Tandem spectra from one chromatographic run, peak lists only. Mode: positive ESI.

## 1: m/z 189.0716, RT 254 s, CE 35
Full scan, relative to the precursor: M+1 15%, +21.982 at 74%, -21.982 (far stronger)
strong (>30%): 189.072 72.044 165.982 87.044
medium (5-30%): 114.971 137.987 116.070 84.963 155.870 163.177 139.821

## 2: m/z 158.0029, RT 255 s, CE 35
strong (>30%): 97.007 106.992 125.003 78.997
medium (5-30%): 60.986 112.076
weak (<5%): 63.002 70.065 84.044 87.044 158.003 67.054 95.049 72.044 95.085 84.081 69.070 130.008 140.070 87.092 102.091 111.968 98.060 120.023 88.095 134.987 59.915

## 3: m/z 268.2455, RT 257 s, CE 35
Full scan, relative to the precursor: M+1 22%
strong (>30%): 136.062 91.057 93.037
medium (5-30%): 75.026 59.031 73.047 245.230 77.042 105.073 61.010 227.220 79.021 119.089
weak (<5%): 175.151 133.104 80.948 71.880 143.125 97.101 77.939 87.062 58.077

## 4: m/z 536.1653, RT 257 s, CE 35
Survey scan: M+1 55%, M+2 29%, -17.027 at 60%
strong (>30%): 299.062 281.051
medium (5-30%): 149.045 344.977 503.108 167.055 415.038 519.140 73.047 283.031 91.057 359.030 239.095 225.043 223.064 221.085
weak (<5%): 236.180 422.197 258.322 468.181 192.152 110.058 99.910 112.133 87.968

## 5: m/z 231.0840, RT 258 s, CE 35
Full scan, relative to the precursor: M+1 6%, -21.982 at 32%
strong (>30%): 231.084
weak (<5%): 180.991 168.804 222.893 219.023 190.008 116.891 184.846 156.096 215.226

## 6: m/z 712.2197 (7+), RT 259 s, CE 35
strong (>30%): 712.225
medium (5-30%): 813.418 813.252 813.085 813.586 830.911 831.410 709.794 813.753 664.548 658.949 664.748 709.651 659.149 709.938 664.949 664.347 710.080 709.509 659.350
weak (<5%): 831.911 812.917 813.918 226.119 778.392 658.749 697.360 710.224

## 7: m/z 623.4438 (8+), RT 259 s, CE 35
strong (>30%): 697.216 697.360 697.646 697.503 697.073 621.070 621.195 621.445
medium (5-30%): 621.320 623.446 620.944 696.930 678.781 693.217 658.949 693.505 778.389 697.789 693.361 664.748 659.149 678.924 659.349 693.074 664.548 621.570 778.889 694.642

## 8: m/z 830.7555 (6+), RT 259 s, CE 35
strong (>30%): 830.761
weak (<5%): 226.119 827.925 936.480 777.900 240.135 778.396 827.592 828.258 828.089 935.978 178.280 827.758 244.130 778.150 777.648 749.389 823.427 183.150 773.896 823.255 217.082 813.417 178.290 1005.454 773.398 313.188 773.648

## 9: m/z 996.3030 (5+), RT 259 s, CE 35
strong (>30%): 996.309
medium (5-30%): 226.119 993.505 240.135 244.130 1036.862 993.105 1005.450 1660.810 993.710 313.188 1107.242 975.502 830.911
weak (<5%): 975.901 1152.593 993.905 993.309 619.306 998.844 831.405 1661.808 1106.905 1152.843 585.253 217.082 983.908 987.712

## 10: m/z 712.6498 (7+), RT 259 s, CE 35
strong (>30%): 712.649 813.249 813.416
medium (5-30%): 830.909 813.584 813.083 709.792 709.934 831.408 709.648 664.546 659.348 658.947 664.747 664.947 813.751 778.148 659.148 710.078 778.392 226.119 831.909 813.916 697.357 777.898 709.505 749.385 659.548

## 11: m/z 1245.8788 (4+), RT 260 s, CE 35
strong (>30%): 1245.870
weak (<5%): 226.118 1241.617 244.128 178.288 1660.787 1536.771 1661.788 1229.875 240.133 1229.623 1537.097 1241.364 1241.860 1107.229 1536.436 1241.115 1139.594 1107.566 1514.763 496.201 1106.894 1515.102 619.302 1536.095 1515.776 216.133 1230.122

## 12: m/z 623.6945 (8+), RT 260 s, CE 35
strong (>30%): 697.073 697.360 697.503 697.217 620.944 621.320 696.930 621.194 697.646
medium (5-30%): 621.070 620.819 664.548 697.932 697.789 658.948 678.638 693.073 621.446 778.390 694.498 659.351 664.348 659.150 610.317 678.924 778.888 693.360 621.696

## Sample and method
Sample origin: Homo sapiens
MS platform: Thermo Orbitrap Fusion Lumos Tribrid
Method: reversed-phase positive mode
Material: pre-infusion CD19 CAR-T cells
Clinical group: leukemia
Sample: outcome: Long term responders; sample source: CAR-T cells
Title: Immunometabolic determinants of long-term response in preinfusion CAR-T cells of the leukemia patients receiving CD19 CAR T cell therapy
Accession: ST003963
